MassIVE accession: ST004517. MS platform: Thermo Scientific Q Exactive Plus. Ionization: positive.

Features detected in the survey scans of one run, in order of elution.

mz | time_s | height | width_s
158.9615 | 259 | 1.4e6 | 169
271.0814 | 261 | 5.2e5 | 5
314.1742 | 263 | 1.3e6 | 27
231.1705 | 264 | 4.2e6 | 6
474.1730 | 265 | 1.4e6 | 4
192.0655 | 265 | 7.6e5 | 4
238.0712 | 265 | 4.9e5 | 4
346.1972 | 266 | 6.0e5 | 4
267.1704 | 266 | 4.3e6 | 3
304.1503 | 266 | 4.8e5 | 4
300.1595 | 268 | 3.5e6 | 3
229.1187 | 268 | 7.2e5 | 4
133.0860 | 268 | 5.6e5 | 5
261.1446 | 268 | 2.6e6 | 4
261.1311 | 268 | 1.2e6 | 4
270.1912 | 268 | 5.7e5 | 4
223.1080 | 269 | 5.0e5 | 5
206.0450 | 270 | 5.0e5 | 4
318.1660 | 271 | 5.1e5 | 5
409.1869 | 272 | 4.1e6 | 4
118.0863 | 272 | 2.8e6 | 101
146.0601 | 272 | 2.0e6 | 5
159.0918 | 272 | 1.8e6 | 5
118.0651 | 272 | 1.2e6 | 5
132.0808 | 272 | 1.1e6 | 5
144.0809 | 272 | 9.9e5 | 6
130.0650 | 272 | 8.4e5 | 5
206.0952 | 272 | 7.5e5 | 5
275.1101 | 272 | 2.2e6 | 4
332.1816 | 273 | 1.3e6 | 5
116.0706 | 274 | 1.0e6 | 28
376.1716 | 277 | 5.7e5 | 4
284.1342 | 278 | 8.4e5 | 4
312.1655 | 278 | 4.6e5 | 4
289.0896 | 278 | 4.6e5 | 4
209.1386 | 279 | 3.7e6 | 7
254.1965 | 279 | 1.4e6 | 6
316.1968 | 279 | 1.3e6 | 12
139.1231 | 280 | 1.4e6 | 4
122.0965 | 280 | 1.4e6 | 4
183.1131 | 280 | 1.2e6 | 4
218.1391 | 281 | 1.5e6 | 3
281.1135 | 281 | 9.7e5 | 4
326.0378 | 281 | 6.5e5 | 3
318.1662 | 281 | 5.1e5 | 4
261.1448 | 283 | 3.2e6 | 5
254.1026 | 283 | 6.6e5 | 4
187.1443 | 284 | 5.4e5 | 5
192.0691 | 285 | 1.6e6 | 4
144.0657 | 285 | 7.6e5 | 4
390.1871 | 285 | 5.0e5 | 4
295.1292 | 286 | 1.3e6 | 4
249.1237 | 287 | 9.6e5 | 4
285.1447 | 289 | 1.8e6 | 7
452.1600 | 289 | 8.1e5 | 4
231.1706 | 290 | 1.1e6 | 4
218.1026 | 290 | 1.1e6 | 5
286.1436 | 291 | 1.0e6 | 4
223.1178 | 292 | 1.9e6 | 5
240.1443 | 292 | 1.9e6 | 5
195.1228 | 292 | 1.4e6 | 8
268.1756 | 292 | 1.3e6 | 5
234.1338 | 292 | 2.0e6 | 4
190.0500 | 293 | 2.5e6 | 4
257.1942 | 294 | 5.6e5 | 26
201.1598 | 295 | 8.0e5 | 7
279.1440 | 297 | 1.5e6 | 4
305.0769 | 299 | 4.7e5 | 3
256.1908 | 299 | 4.0e6 | 27
295.1153 | 300 | 6.1e5 | 3
305.1571 | 302 | 9.8e5 | 4
113.9639 | 302 | 1.3e6 | 17
197.1285 | 305 | 5.8e5 | 4
342.2123 | 307 | 4.3e6 | 4
297.1545 | 307 | 4.0e6 | 4
144.0809 | 307 | 3.0e6 | 4
360.2227 | 307 | 1.6e6 | 8
319.1365 | 307 | 9.5e5 | 4
161.1074 | 307 | 6.9e5 | 4
137.1074 | 307 | 5.4e5 | 5
265.1548 | 308 | 6.7e5 | 5
89.0598 | 308 | 6.4e5 | 17
295.1290 | 310 | 2.0e6 | 4
307.0926 | 311 | 1.3e6 | 4
254.1236 | 311 | 6.6e5 | 4
282.1549 | 311 | 5.5e5 | 4
115.0947 | 313 | 3.5e6 | 50
227.1755 | 313 | 4.9e5 | 37
113.9640 | 314 | 1.2e6 | 5
356.1915 | 314 | 5.0e5 | 3
333.1156 | 314 | 4.8e5 | 3
328.1609 | 314 | 1.3e6 | 3
270.1912 | 315 | 2.3e6 | 5
298.2225 | 315 | 1.4e6 | 5
247.1078 | 316 | 7.8e5 | 6
174.1126 | 317 | 8.0e5 | 5
245.1861 | 318 | 1.9e6 | 4
307.0924 | 319 | 1.2e6 | 4
118.0863 | 320 | 2.5e6 | 122
162.0551 | 321 | 3.9e6 | 4
190.0499 | 321 | 7.8e5 | 4
269.1133 | 321 | 7.5e5 | 3
230.0426 | 321 | 6.9e5 | 4
113.9639 | 321 | 1.3e6 | 6
295.1655 | 325 | 7.2e5 | 5
217.0975 | 326 | 1.9e6 | 5
323.1701 | 326 | 8.6e5 | 4
298.1498 | 328 | 8.4e5 | 6
223.1542 | 328 | 5.8e5 | 12
349.1833 | 329 | 2.1e6 | 3
269.1497 | 330 | 1.2e6 | 5
107.0492 | 330 | 1.1e6 | 6
113.9638 | 330 | 1.4e6 | 20
149.0234 | 330 | 6.9e5 | 24
404.2490 | 331 | 1.3e6 | 9
320.1242 | 332 | 5.3e5 | 4
267.1439 | 333 | 1.9e6 | 5
312.2017 | 333 | 1.2e6 | 6
239.1490 | 333 | 1.0e6 | 8
334.1397 | 333 | 6.7e5 | 4
307.0925 | 333 | 5.5e5 | 4
261.0872 | 334 | 5.4e5 | 4
341.1807 | 335 | 2.3e6 | 4
363.1627 | 335 | 6.2e5 | 4
386.2384 | 336 | 2.3e6 | 4
245.1862 | 336 | 2.2e6 | 4
346.1973 | 338 | 1.3e6 | 4
393.1516 | 341 | 5.3e5 | 3
158.0966 | 342 | 1.9e6 | 5
214.0863 | 342 | 1.1e6 | 3
372.1864 | 342 | 1.0e6 | 3
297.1909 | 343 | 1.8e6 | 5
342.2488 | 343 | 4.9e5 | 5
167.1069 | 344 | 7.5e5 | 5
121.1012 | 344 | 6.2e5 | 5
442.1973 | 345 | 5.4e5 | 4
286.1440 | 346 | 8.5e5 | 4
243.1342 | 348 | 1.2e6 | 4
229.0975 | 348 | 9.5e5 | 4
346.1975 | 348 | 2.8e6 | 4
367.1965 | 350 | 8.1e5 | 4
193.1436 | 351 | 1.0e6 | 9
300.1596 | 351 | 6.8e5 | 3
416.2853 | 352 | 3.6e6 | 4
113.9638 | 352 | 1.4e6 | 8
448.2753 | 352 | 1.2e6 | 8
393.2094 | 352 | 9.2e5 | 3
506.1920 | 354 | 3.5e6 | 4
377.1457 | 355 | 2.8e6 | 4
113.9639 | 356 | 1.3e6 | 4
206.0848 | 356 | 6.0e5 | 4
416.2126 | 357 | 1.3e6 | 14
385.2068 | 359 | 2.1e6 | 4
430.2647 | 359 | 1.8e6 | 4
251.1643 | 359 | 1.6e6 | 4
304.2119 | 359 | 5.7e5 | 4
222.0763 | 359 | 5.7e5 | 4
233.1538 | 359 | 4.7e5 | 4
158.0966 | 361 | 7.8e5 | 5
245.1861 | 361 | 1.5e6 | 4
245.0956 | 361 | 8.1e5 | 5
342.1761 | 362 | 1.2e6 | 9
314.2174 | 363 | 6.5e5 | 4
311.1702 | 364 | 1.8e6 | 4
356.2280 | 364 | 1.0e6 | 5
267.1804 | 364 | 7.7e5 | 11
289.1184 | 364 | 5.1e5 | 4
193.1337 | 366 | 5.3e5 | 4
358.2436 | 366 | 3.7e6 | 5
243.1342 | 366 | 8.5e5 | 3
341.2172 | 366 | 7.7e5 | 5
298.1862 | 368 | 7.2e5 | 5
123.0441 | 368 | 7.2e5 | 7
513.2341 | 368 | 6.1e5 | 3
271.1177 | 369 | 1.1e6 | 3
492.3013 | 370 | 9.3e5 | 9
411.2223 | 370 | 5.5e5 | 5
460.3113 | 371 | 3.0e6 | 4
113.9638 | 371 | 1.3e6 | 20
437.2354 | 372 | 1.3e6 | 3
414.0485 | 373 | 1.4e6 | 4
419.0037 | 373 | 6.1e5 | 4
279.1704 | 373 | 5.8e5 | 4
421.0008 | 373 | 5.4e5 | 4
159.0442 | 373 | 5.0e5 | 5
193.1224 | 373 | 5.0e5 | 4
174.1127 | 376 | 5.5e5 | 5
460.2387 | 378 | 1.2e6 | 13
429.2332 | 379 | 1.6e6 | 3
474.2909 | 379 | 1.1e6 | 4
323.1603 | 380 | 7.7e5 | 5
268.1392 | 382 | 8.1e5 | 4
146.0601 | 383 | 3.4e6 | 5
174.0551 | 383 | 5.6e5 | 4
214.0476 | 383 | 4.8e5 | 5
232.1546 | 385 | 8.2e5 | 4
258.2066 | 386 | 1.5e6 | 3
380.1816 | 386 | 4.9e5 | 4
402.2697 | 387 | 3.3e6 | 4
536.3274 | 387 | 9.9e5 | 8
385.2432 | 387 | 5.0e5 | 5
358.2435 | 388 | 7.8e5 | 4
504.3374 | 389 | 2.4e6 | 4
386.2020 | 389 | 1.3e6 | 13
481.2617 | 389 | 1.0e6 | 3
312.2016 | 389 | 8.5e5 | 4
455.2484 | 389 | 5.7e5 | 3
355.1962 | 390 | 2.1e6 | 4
328.2330 | 390 | 7.6e5 | 12
400.2541 | 390 | 4.9e5 | 9
209.1173 | 390 | 1.9e6 | 8
360.2127 | 390 | 9.7e5 | 4
174.1126 | 392 | 1.6e6 | 3
227.1279 | 393 | 4.1e6 | 4
342.2123 | 395 | 9.3e5 | 4
130.0499 | 395 | 5.7e5 | 12
473.2592 | 397 | 1.3e6 | 4
504.2648 | 397 | 1.3e6 | 12
518.3170 | 397 | 1.0e6 | 3
314.1752 | 399 | 1.3e6 | 3
110.0201 | 401 | 1.2e6 | 136
212.1282 | 401 | 9.5e5 | 7
269.1748 | 401 | 6.7e5 | 4
580.3538 | 402 | 7.6e5 | 9
113.9638 | 403 | 1.4e6 | 14
279.1703 | 403 | 1.1e6 | 5
374.2284 | 403 | 8.3e5 | 4
446.2957 | 405 | 2.1e6 | 5
548.3633 | 405 | 1.2e6 | 5
525.2877 | 405 | 5.1e5 | 4
499.2744 | 405 | 4.8e5 | 3
360.2129 | 407 | 1.4e6 | 4
402.2697 | 408 | 5.6e5 | 5
342.2124 | 410 | 5.2e5 | 5
118.0862 | 410 | 2.3e6 | 278
372.2592 | 410 | 9.6e5 | 8
211.1330 | 410 | 7.4e5 | 6
399.2225 | 411 | 1.8e6 | 3
430.2283 | 411 | 1.3e6 | 12
444.2803 | 411 | 5.8e5 | 3
517.2853 | 413 | 1.4e6 | 4
548.2909 | 413 | 1.2e6 | 11
562.3430 | 413 | 4.7e5 | 12
323.1603 | 414 | 3.9e6 | 7
182.0813 | 414 | 6.8e5 | 7
281.1960 | 414 | 5.0e5 | 10
624.3799 | 416 | 5.7e5 | 10
312.1653 | 417 | 1.6e6 | 4
546.2589 | 417 | 1.1e6 | 4
386.2384 | 417 | 8.7e5 | 3
360.2128 | 418 | 1.5e6 | 4
356.2278 | 418 | 5.1e5 | 4
87.0806 | 418 | 4.9e5 | 9
113.9638 | 419 | 1.3e6 | 10
274.1700 | 419 | 4.7e5 | 4
490.3219 | 420 | 1.7e6 | 4
592.3899 | 420 | 1.4e6 | 5
569.3140 | 420 | 8.5e5 | 3
370.1860 | 421 | 1.0e6 | 4
111.0805 | 423 | 9.8e5 | 6
211.0966 | 425 | 9.4e5 | 5
446.2958 | 427 | 5.1e5 | 4
561.3116 | 428 | 1.3e6 | 7
592.3174 | 428 | 1.1e6 | 13
208.0969 | 428 | 7.6e5 | 4
343.2202 | 428 | 5.1e5 | 9
120.0808 | 428 | 4.7e5 | 5
416.2853 | 430 | 7.0e5 | 8
443.2486 | 430 | 1.6e6 | 3
474.2543 | 431 | 1.3e6 | 11
280.1657 | 431 | 7.1e5 | 3
257.0897 | 431 | 4.7e5 | 4
481.3157 | 433 | 2.6e6 | 3
445.2940 | 433 | 1.3e6 | 4
636.4161 | 433 | 1.1e6 | 3
463.3052 | 433 | 5.2e5 | 3
613.3402 | 433 | 5.2e5 | 3
400.2328 | 434 | 2.2e6 | 3
217.1222 | 434 | 8.8e5 | 3
193.0495 | 434 | 7.8e5 | 4
255.0864 | 434 | 5.3e5 | 4
534.3480 | 435 | 9.9e5 | 5
470.2607 | 435 | 4.8e5 | 4
430.2647 | 437 | 6.6e5 | 5
320.1992 | 438 | 1.2e6 | 6
195.0653 | 438 | 1.1e6 | 4
200.1282 | 438 | 8.7e5 | 5
311.6859 | 438 | 7.3e5 | 7
177.0548 | 438 | 7.2e5 | 4
303.1723 | 438 | 5.2e5 | 8
342.2487 | 438 | 5.0e5 | 9
356.2278 | 438 | 6.4e5 | 11
365.2332 | 439 | 9.2e5 | 9
307.1654 | 439 | 7.4e5 | 3
113.9638 | 441 | 1.4e6 | 20
605.3376 | 441 | 9.5e5 | 7
636.3437 | 442 | 1.0e6 | 12
490.3219 | 443 | 5.3e5 | 4
356.1915 | 444 | 2.1e6 | 4
188.1281 | 444 | 5.5e5 | 4
680.4423 | 445 | 9.5e5 | 3
635.3846 | 445 | 3.1e6 | 4
460.3114 | 445 | 5.8e5 | 7
337.7002 | 445 | 4.7e5 | 4
316.1807 | 446 | 9.0e5 | 3
487.2748 | 447 | 1.6e6 | 4
206.0813 | 449 | 3.1e6 | 4
113.9638 | 449 | 1.5e6 | 9
518.2805 | 449 | 1.2e6 | 11
578.3745 | 449 | 8.2e5 | 4
251.1855 | 450 | 2.8e6 | 9
387.2463 | 450 | 1.0e6 | 8
131.0856 | 450 | 6.5e5 | 5
342.2125 | 452 | 4.3e6 | 6
333.6991 | 453 | 2.6e6 | 6
325.1859 | 453 | 1.5e6 | 6
649.3641 | 453 | 5.9e5 | 8
113.9638 | 454 | 1.4e6 | 7
307.1654 | 454 | 1.1e6 | 5
474.2908 | 454 | 6.0e5 | 5
680.3698 | 454 | 9.0e5 | 11
394.1974 | 455 | 5.6e5 | 4
679.4109 | 457 | 1.6e6 | 4
371.2514 | 457 | 1.0e6 | 5
359.7135 | 457 | 6.0e5 | 4
386.2749 | 457 | 5.2e5 | 8
417.2165 | 457 | 2.9e6 | 3
338.1936 | 458 | 1.2e6 | 4
346.7070 | 458 | 8.0e5 | 4
188.1282 | 459 | 8.5e5 | 5
237.0758 | 461 | 8.7e5 | 4
622.4005 | 461 | 5.7e5 | 5
299.1126 | 461 | 2.5e6 | 4
321.0945 | 461 | 1.1e6 | 4
409.2592 | 461 | 9.9e5 | 9
316.1391 | 461 | 9.1e5 | 4
193.0495 | 461 | 5.7e5 | 5
383.2426 | 461 | 5.2e5 | 4
531.3007 | 462 | 1.5e6 | 4
710.4163 | 464 | 2.9e6 | 10
347.1988 | 464 | 2.6e6 | 6
378.2406 | 464 | 4.8e5 | 4
337.1757 | 465 | 7.4e5 | 5
400.2539 | 465 | 5.7e5 | 15
113.9637 | 465 | 1.5e6 | 16
724.3957 | 466 | 6.3e5 | 10
393.2642 | 467 | 1.5e6 | 3
371.2157 | 467 | 9.9e5 | 11
723.4371 | 467 | 7.1e5 | 4
381.7266 | 467 | 5.6e5 | 4
400.2177 | 467 | 2.1e6 | 4
360.2069 | 468 | 1.3e6 | 4
754.4428 | 469 | 1.6e6 | 10
562.3068 | 469 | 1.1e6 | 11
368.7201 | 469 | 7.3e5 | 4
518.3169 | 469 | 5.0e5 | 5
431.2725 | 470 | 1.1e6 | 9
342.2305 | 472 | 5.1e5 | 3
369.2120 | 475 | 2.6e6 | 7
575.3269 | 476 | 1.6e6 | 3
393.2288 | 477 | 1.5e6 | 11
415.2771 | 477 | 1.3e6 | 4
403.7393 | 477 | 5.9e5 | 4
767.4627 | 477 | 4.7e5 | 3
424.1896 | 477 | 5.7e5 | 4
163.1329 | 478 | 1.2e6 | 6
118.0651 | 478 | 8.8e5 | 6
384.7152 | 478 | 4.8e5 | 10
382.2197 | 479 | 1.3e6 | 4
390.7330 | 479 | 6.1e5 | 4
453.2852 | 480 | 1.1e6 | 9
393.7302 | 480 | 5.8e5 | 11
364.2434 | 483 | 6.4e5 | 4
388.1965 | 484 | 1.9e6 | 5
606.3326 | 484 | 1.2e6 | 10
798.4686 | 484 | 1.2e6 | 9
422.2669 | 484 | 7.2e5 | 7
343.1387 | 485 | 3.3e6 | 4
391.2249 | 485 | 3.3e6 | 6
365.1207 | 485 | 2.5e6 | 4
237.0757 | 485 | 1.5e6 | 4
394.2160 | 486 | 2.8e6 | 4
444.2438 | 486 | 2.1e6 | 4
437.2905 | 486 | 1.6e6 | 4
425.7526 | 486 | 7.1e5 | 4
243.0878 | 486 | 5.7e5 | 4
415.2415 | 487 | 2.0e6 | 10
475.2983 | 487 | 9.2e5 | 10
404.2328 | 488 | 1.2e6 | 4
619.3532 | 488 | 1.0e6 | 5
842.4948 | 488 | 7.1e5 | 10
412.7461 | 488 | 5.4e5 | 4
327.2073 | 488 | 4.7e5 | 3
406.7285 | 489 | 5.8e5 | 10
386.2565 | 493 | 7.2e5 | 5
413.2379 | 493 | 3.0e6 | 6
394.2158 | 493 | 2.6e6 | 4
119.0491 | 493 | 5.2e5 | 5
444.2802 | 494 | 6.4e5 | 10
872.5420 | 495 | 3.7e6 | 3
